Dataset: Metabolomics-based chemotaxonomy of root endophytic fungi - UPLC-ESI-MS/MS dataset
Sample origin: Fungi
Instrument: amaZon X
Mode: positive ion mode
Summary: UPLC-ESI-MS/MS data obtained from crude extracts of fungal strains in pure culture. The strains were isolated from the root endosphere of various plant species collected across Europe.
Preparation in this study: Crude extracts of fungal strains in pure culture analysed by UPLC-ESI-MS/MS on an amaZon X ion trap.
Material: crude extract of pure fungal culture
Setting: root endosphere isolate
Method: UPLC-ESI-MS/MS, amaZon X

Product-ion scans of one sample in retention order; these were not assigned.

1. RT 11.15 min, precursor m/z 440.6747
**> 20 %** 422.2791	173.0560	163.0584
**5–20 %** 211.0495	191.0740	174.0595	172.1611	164.0466	148.0764	147.0763

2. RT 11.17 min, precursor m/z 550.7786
**> 20 %** 533.2522	514.3546	355.3259	354.3008	261.1395	226.2691
**5–20 %** 534.3002	469.3947	310.2892	227.2566

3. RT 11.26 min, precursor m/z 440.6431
**> 20 %** 422.3167	173.0187	163.0715
**5–20 %** 423.2661	421.3150	191.0321	174.0259	164.0981	148.0551	145.0817

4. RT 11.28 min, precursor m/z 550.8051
**> 20 %** 533.2224	354.3036
**5–20 %** 534.1260	425.1646	415.1456	393.1639	355.3034	271.1140	261.1153	226.2341

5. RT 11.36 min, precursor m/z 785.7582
**> 20 %** 768.2717	767.3356	566.1577	565.1863	371.1965	353.1109	337.1430	229.0819
**5–20 %** 767.0184	539.2579

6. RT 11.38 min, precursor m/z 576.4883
**> 20 %** 381.3217	380.3307	261.1389	252.2742
**5–20 %** 559.4287	540.4733	495.4413	455.2967	245.2221
**≤ 5 %** 336.2807

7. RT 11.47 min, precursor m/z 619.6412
**> 20 %** 600.2475	577.2211	499.3452	437.3091	423.2946	422.3450
**5–20 %** 531.6488	416.0529	358.1058	306.1112

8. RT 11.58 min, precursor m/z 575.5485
**> 20 %** 559.1569	557.2043	556.3273	541.6112	536.0851	483.2558	393.1379	381.4147	381.2133	380.3020

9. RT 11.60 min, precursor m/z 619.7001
**> 20 %** 602.3362	601.2075	575.3848	544.1156	530.6341	499.4062	450.2981	437.1673	422.3940	287.1139

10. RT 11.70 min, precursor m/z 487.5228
**> 20 %** 470.3341	469.2037	399.1808	395.1530	360.9388	317.2368	305.1396	229.0837
**5–20 %** 382.0533	259.2128

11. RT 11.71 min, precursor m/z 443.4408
**> 20 %** 424.3568	351.6636	351.1837	253.9939	232.0498	210.1182	172.9816	163.0374	145.0069
**5–20 %** 425.2794

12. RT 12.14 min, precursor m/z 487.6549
**> 20 %** 478.2706	468.2737	462.0618	451.3658	443.3217	441.1417	400.9908	355.3126	339.2734	305.2237

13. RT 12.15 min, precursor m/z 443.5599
**> 20 %** 424.2949	173.0451	163.0529
**5–20 %** 427.2594	339.3354	211.0370	191.0141	187.0557	174.0821	148.0274

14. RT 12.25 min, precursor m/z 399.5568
**> 20 %** 382.4239	380.3162	376.3660	363.2726	357.2322	346.3033	312.3456	299.9866	285.1467	261.1533

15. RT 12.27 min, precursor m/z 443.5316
**> 20 %** 425.2850	424.2900	173.0726	163.0787
**5–20 %** 427.2567	426.3497	397.2963	357.0758	186.1172	164.0134

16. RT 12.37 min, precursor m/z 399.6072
**> 20 %** 388.7408	382.4105	381.2697	376.7317	350.0218	329.1158	327.2315	311.2334	245.1843	151.1672

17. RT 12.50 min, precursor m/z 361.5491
**> 20 %** 314.2186	313.2562	289.2308	251.1215	240.9799	240.0505	139.0487
**5–20 %** 239.1974	229.0842	123.1206

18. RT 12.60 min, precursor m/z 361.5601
**> 20 %** 345.0423	343.1398	318.2575	314.2975	313.2271	268.1737	261.0854	251.0219	241.0386	240.0813

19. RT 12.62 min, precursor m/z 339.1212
**> 20 %** 321.1899	239.0078	224.9923
**5–20 %** 303.2206	252.9590	241.0278	226.9423	198.9913	188.9716	170.9922

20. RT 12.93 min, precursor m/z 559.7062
**> 20 %** 541.3870	540.1846	528.2097	524.3896	522.5913	517.5256	380.3568	349.0266	187.1001	169.0853

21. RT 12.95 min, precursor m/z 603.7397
**> 20 %** 599.2117	595.1782	589.3218	587.2692	583.6156	577.7157	559.3467	552.2377	545.3588	457.1790

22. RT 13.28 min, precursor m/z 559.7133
**> 20 %** 558.2094	544.3967	541.3849	516.3653	515.2956	453.2407	447.1650	439.1469	365.0535	331.1471

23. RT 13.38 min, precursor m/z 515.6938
**> 20 %** 471.3215	435.3458	419.9703	414.3377	397.3238	395.2279	371.1048	279.9601	180.9936	142.9593

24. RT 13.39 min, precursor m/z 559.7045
**> 20 %** 555.2319	479.3474	440.3782	439.3421
**5–20 %** 542.3965	540.3895	480.2525	471.1821	455.2996	379.2615

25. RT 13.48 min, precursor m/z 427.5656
**> 20 %** 410.2914	409.3346	408.2994	407.2754	383.2926	382.2437	381.2421	379.2605	178.0051	177.0219

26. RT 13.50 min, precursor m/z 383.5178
**> 20 %** 363.1154	341.0596	340.1335	339.1373
**5–20 %** 366.2094	365.2703	361.3283	359.9430	358.9390	336.0792

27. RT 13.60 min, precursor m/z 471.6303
**> 20 %** 453.4012	329.1373	172.1135
**5–20 %** 469.2717	414.7103	359.2275	341.2454	317.1650	287.0059	286.0365

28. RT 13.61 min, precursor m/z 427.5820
**> 20 %** 410.2857	409.2546	408.3174	391.2082	286.1529	285.1555	268.0579	267.1116	159.9836
**5–20 %** 381.2273

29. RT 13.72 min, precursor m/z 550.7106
**> 20 %** 295.2675	294.2624
**5–20 %** 533.3680	532.5214	370.2773	300.2645	282.2532
**≤ 5 %** 371.2909	301.3758	264.2840

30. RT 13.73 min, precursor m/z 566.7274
**> 20 %** 388.2128	387.7190	387.2172	341.3053
**5–20 %** 507.1817	389.2607	388.7397	342.2767	316.2661	254.0910

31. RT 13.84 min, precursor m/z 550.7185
**> 20 %** 533.2255	300.2643	295.2732	294.2871
**5–20 %** 534.2627	532.5002	531.2733	465.1326	421.2766	296.3329

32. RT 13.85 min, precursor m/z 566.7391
**> 20 %** 341.3122	340.2982	316.3011
**5–20 %** 551.3809	549.3440	548.4165	537.2903	521.4069	387.2390	327.1672

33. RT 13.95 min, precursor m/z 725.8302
**> 20 %** 607.2995	447.2127	446.1331	445.1544	427.2209	403.2468	401.1771	385.1878	383.1718	285.2025

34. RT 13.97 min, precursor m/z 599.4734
**> 20 %** 582.3434	581.3192	581.1056	580.4205	557.2500	555.2373	541.5404	391.2393	345.1223	343.1667

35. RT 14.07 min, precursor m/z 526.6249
**> 20 %** 300.2836	271.2769	270.2542
**5–20 %** 508.4354	301.3013
**≤ 5 %** 509.3603	490.5551	479.1786	283.3353	272.3105

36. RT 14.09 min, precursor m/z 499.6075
**> 20 %** 482.2750	480.2615	453.4117	414.0853	399.1599	389.6781	368.2406	334.9285	283.1050	170.8966

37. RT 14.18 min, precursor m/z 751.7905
**> 20 %** 607.3074	471.1596	428.2067	427.1901	409.1671	327.0869
**5–20 %** 608.3738	472.1666	283.1156
**≤ 5 %** 676.0283

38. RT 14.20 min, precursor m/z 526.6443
**> 20 %** 270.2550
**5–20 %** 510.3321	509.4108	509.1396	508.3912	327.2194	300.2499	282.2204	271.2546
**≤ 5 %** 394.8675

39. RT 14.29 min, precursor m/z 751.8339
**> 20 %** 607.3646	473.2098	471.1645	429.1977	427.2273	409.1992
**5–20 %** 605.3701	428.1827	327.1096	283.1081

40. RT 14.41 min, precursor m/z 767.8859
**> 20 %** 749.3313	487.1581	443.2299	425.2025
**5–20 %** 750.4159	607.4007	488.1501	444.1932	343.1086	283.0334

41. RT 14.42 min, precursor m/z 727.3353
**> 20 %** 707.4385	610.3948	609.3354	445.1612	402.1939	401.1545	383.1318	327.1407	283.1268
**5–20 %** 643.2438

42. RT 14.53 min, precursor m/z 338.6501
**> 20 %** 321.2935	303.2966
**5–20 %** 322.2811	304.2657	226.2242	177.2166	163.1616	149.1295	135.1346	109.1041

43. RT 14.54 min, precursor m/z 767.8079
**> 20 %** 729.1391	605.3596	489.2020	488.1892	487.1716	445.2442	443.2101	427.2480	425.2239
**5–20 %** 444.2474

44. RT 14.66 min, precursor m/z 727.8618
**> 20 %** 709.4270	583.3024	471.1425	427.1523	409.1800
**5–20 %** 585.3552	584.3735	428.0223	327.1842	283.1690

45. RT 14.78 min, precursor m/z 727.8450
**> 20 %** 583.3421	473.1747	471.1667	427.1676	409.1848	327.1573
**5–20 %** 643.2558	472.1646	429.2221	283.1274

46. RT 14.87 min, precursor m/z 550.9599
**> 20 %** 535.3556	533.1710	465.1768	298.3260
**5–20 %** 535.0616	534.2604	532.3942	425.2057	393.1199	283.1714

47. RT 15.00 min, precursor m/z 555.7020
**> 20 %** 511.3778	510.4157
**5–20 %** 537.3317	512.3303
**≤ 5 %** 536.5914	512.5975	407.9511	360.2779	320.2210	299.3456

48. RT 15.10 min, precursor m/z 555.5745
**> 20 %** 539.3708	537.3079	536.5542	511.3809	511.1677	510.4087	509.3850	493.2354
**5–20 %** 538.2899	327.2097

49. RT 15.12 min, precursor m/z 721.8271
**> 20 %** 577.3345	471.1587	428.1716	427.1835
**5–20 %** 578.2983	472.1238	409.1826	327.1566	283.1675
**≤ 5 %** 429.2208

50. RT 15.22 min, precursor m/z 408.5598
**> 20 %** 380.2475	367.3110	366.2602	364.2486	351.2565	350.2563	268.1045	226.1883
**5–20 %** 390.2789	322.3035

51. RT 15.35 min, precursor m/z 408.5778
**> 20 %** 390.2743	380.2935	367.2993	366.2890	364.2538	363.2209	351.2353	350.2746	268.1806	240.1477

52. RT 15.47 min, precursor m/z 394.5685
**> 20 %** 323.2292	322.2606	269.1254	268.1469	134.1198
**5–20 %** 335.2380	324.1830	270.1643	267.1161	135.0836

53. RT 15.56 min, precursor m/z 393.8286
**> 20 %** 269.1320	268.1351	267.1673
**5–20 %** 335.2031	309.1636	265.2023	251.1095	225.1314	211.0936	199.0698

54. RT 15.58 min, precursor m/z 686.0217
**> 20 %** 601.3232	599.1813	577.8031	553.2412	538.1664	531.2426	515.3750	304.1781
**5–20 %** 643.2013	612.2405

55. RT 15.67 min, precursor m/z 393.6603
**> 20 %** 269.1887	268.1373	267.1407
**5–20 %** 375.2711	335.2333	323.2134	309.1669	251.1128	211.1304	199.1098

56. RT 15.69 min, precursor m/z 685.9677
**> 20 %** 683.2839	643.2647	600.2932	599.1957
**5–20 %** 684.4153	601.2789	598.5541	597.2618	515.3704	285.0932

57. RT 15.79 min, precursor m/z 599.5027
**> 20 %** 583.2240	580.3809	555.2550	512.1417	493.1985	467.2870	449.0705	415.1570	317.1774	275.0218

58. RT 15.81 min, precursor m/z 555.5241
**> 20 %** 513.4022	512.4097
**5–20 %** 536.5547	511.1992	408.0471	322.2778
**≤ 5 %** 537.5782	519.3465	327.2169	222.0311

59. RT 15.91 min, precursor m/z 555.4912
**> 20 %** 537.2266	536.5061	513.4797	512.4247	511.1610	449.2335	365.2294
**5–20 %** 407.9366	405.1000	317.1309

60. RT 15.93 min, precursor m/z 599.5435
**> 20 %** 555.2053	349.1396
**5–20 %** 597.4266	582.1211	537.2469	511.2096	493.1666	449.1652	433.2255	411.2140

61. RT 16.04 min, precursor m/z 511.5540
**> 20 %** 496.3382	495.2530	494.3906	493.1951	467.2024	466.1997	465.2961	369.2200	283.1227	257.1616

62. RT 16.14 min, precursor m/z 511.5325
**> 20 %** 495.2828	494.4268	493.4483	493.2002	467.1400	464.8975	405.1946	327.1473	283.1297	256.1873

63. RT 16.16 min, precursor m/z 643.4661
**> 20 %** 600.2400	599.2314	557.3021	537.2249	495.3008	475.2286	474.1855	473.1106	429.2341	389.2405

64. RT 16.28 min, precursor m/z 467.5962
**> 20 %** 451.3471	449.2222	423.2060	421.2746	405.1657	355.0231	337.2275	283.1245	259.0358	239.0927

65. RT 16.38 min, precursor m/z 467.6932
**> 20 %** 451.3128	451.0366	450.2623	449.3300	423.1771	421.2881	355.0586	283.0946	239.1481	215.1688

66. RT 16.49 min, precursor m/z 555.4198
**> 20 %** 536.5338	512.2100	511.2593	467.1982	449.1815	407.9902	371.1953	327.1631	313.3812	259.0480

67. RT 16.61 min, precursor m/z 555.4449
**> 20 %** 539.3448	537.2660	512.1403	511.2282	467.1273	407.9372	351.9970	347.1301	222.1282
**5–20 %** 455.4089

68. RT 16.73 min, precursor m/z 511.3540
**> 20 %** 495.4250	495.2453	493.2233	492.3584	467.1619	465.2763	449.1966	343.0353	327.1234	283.1002

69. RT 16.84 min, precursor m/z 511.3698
**> 20 %** 495.6890	495.3016	493.2018	467.1741	465.3804	423.1995	327.1799	303.1356	283.1348	215.0242

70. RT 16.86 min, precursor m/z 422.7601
**> 20 %** 337.2369	336.2473
**5–20 %** 351.3074	350.2352	322.2872	195.1033	148.1028	134.0963
**≤ 5 %** 377.1926	338.3560

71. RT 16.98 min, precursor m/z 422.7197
**> 20 %** 337.2364	336.2494
**5–20 %** 377.2726	364.2986	351.2706	350.2372	322.2230	148.0913	134.0748
**≤ 5 %** 352.2032

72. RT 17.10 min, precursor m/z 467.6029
**> 20 %** 451.3554	449.2564	445.1801	423.2128	421.2971	354.9346	341.2834	283.1727	259.0754	239.0742

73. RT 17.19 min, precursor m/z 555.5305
**> 20 %** 539.3397	538.4618	537.5076	511.2684	509.3409	493.2345	408.0522	351.9435	301.1174	235.1464

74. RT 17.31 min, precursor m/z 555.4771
**> 20 %** 538.4220	536.9632	536.5521	525.3927	511.2174	468.2597	449.2500	371.1238	327.1317	301.1407

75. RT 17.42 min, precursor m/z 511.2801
**> 20 %** 495.2607	493.3380	468.7724	467.2572	327.1797	283.1279	253.2213
**5–20 %** 468.2732	465.4547	424.2532

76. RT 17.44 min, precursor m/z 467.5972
**> 20 %** 451.3245	449.3885	423.1831	421.3358	355.0102	339.1586	337.1717	283.0809	258.9988	239.0847

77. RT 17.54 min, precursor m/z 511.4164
**> 20 %** 468.2259	467.2935	465.3402	439.1358	380.7723	327.1682	303.0901	284.2018	283.1126	271.0986

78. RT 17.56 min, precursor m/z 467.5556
**> 20 %** 451.3094	423.1305	421.1736	405.1734	354.9820	337.1328	311.0820	283.1724	259.1083	239.1271

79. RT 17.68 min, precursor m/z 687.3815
**> 20 %** 643.2652	600.2291	431.0143	430.0204	429.0359
**5–20 %** 599.2396	513.2821	432.0238	357.0374	355.9750

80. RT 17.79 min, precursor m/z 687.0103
**> 20 %** 599.2268	432.0382	431.0651	430.0481	429.0565	356.0412
**5–20 %** 669.6458	668.6895	643.2917	355.0098

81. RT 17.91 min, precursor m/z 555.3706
**> 20 %** 544.8350	537.3295	536.5283	536.3376	535.6504	533.2090	532.9539	513.0283	511.1776	423.2761

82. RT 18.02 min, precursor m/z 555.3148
**> 20 %** 536.4711	511.1704	371.1018
**5–20 %** 538.5289	532.4598	531.8669	529.1034	423.1214	347.1535	242.9002

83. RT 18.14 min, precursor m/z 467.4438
**> 20 %** 465.7401	464.8278	463.6985	462.8004	461.2857	449.2881	422.1388	339.0447	311.1473	284.1028

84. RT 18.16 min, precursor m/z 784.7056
**> 20 %** 779.3160	773.7444	772.2401	766.7112	766.2640	763.0612	741.7902	735.7617	697.3968	522.3752

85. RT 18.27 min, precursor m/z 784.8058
**> 20 %** 769.1780	764.8215	764.4885	763.5877	741.5478	735.5038	721.0341	709.8657	684.8361	502.2520

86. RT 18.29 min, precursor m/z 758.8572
**> 20 %** 754.8655	746.6347	746.3035	740.4932	735.4603	720.9017	716.4725	712.8734	710.8508	611.7992

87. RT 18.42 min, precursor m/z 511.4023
**> 20 %** 495.2582	493.3183	492.1304	488.9109	469.3040	468.2664	467.2251	464.0196	423.2972	327.1711

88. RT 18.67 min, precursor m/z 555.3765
**> 20 %** 553.3970	552.6951	550.1157	537.4395	537.1669	533.8606	511.2228	497.1367	496.0837	493.1220

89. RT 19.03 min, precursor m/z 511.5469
**> 20 %** 509.9490	506.6820	500.4985	492.8341	491.8048	488.0350	477.3669	467.1603	435.9082	379.1993

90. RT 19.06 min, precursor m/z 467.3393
**> 20 %** 451.0256	447.7223	406.0530	378.3032	367.2722	315.0580	306.0310	283.9593
**5–20 %** 449.2109	429.9910

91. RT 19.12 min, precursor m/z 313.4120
**> 20 %** 297.2103	295.0220	276.9280	258.2407	257.1873	255.9283	238.0691	187.0851	123.1469	109.1220

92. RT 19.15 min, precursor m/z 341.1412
**> 20 %** 322.3264	285.3077	283.1680	271.2092	267.1781	265.2946	247.2567	177.0669	121.0888	103.0970

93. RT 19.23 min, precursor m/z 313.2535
**> 20 %** 294.9938	282.0844	258.1783	257.3098	257.0892	237.1518	232.9282	219.9593	135.1419	125.1449

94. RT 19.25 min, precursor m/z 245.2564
**> 20 %** 217.0395	203.7869	120.1014
**5–20 %** 227.1968	215.1295	209.1666	201.0356	200.1466	185.1265	173.0066

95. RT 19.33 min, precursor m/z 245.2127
**> 20 %** 217.0926	172.9798	120.1000
**5–20 %** 227.0147	225.2410	221.9593	215.0956	199.1272	134.0216	120.8344

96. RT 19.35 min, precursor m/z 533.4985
**> 20 %** 527.9909	513.7244	490.3471	489.3009	489.1542	485.6508	251.0919	221.0775	195.0992	177.0499

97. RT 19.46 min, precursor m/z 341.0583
**> 20 %** 321.1546	320.9130	320.0113	319.2809	318.6929	305.9280	285.2538	266.1574	265.2568	191.1845
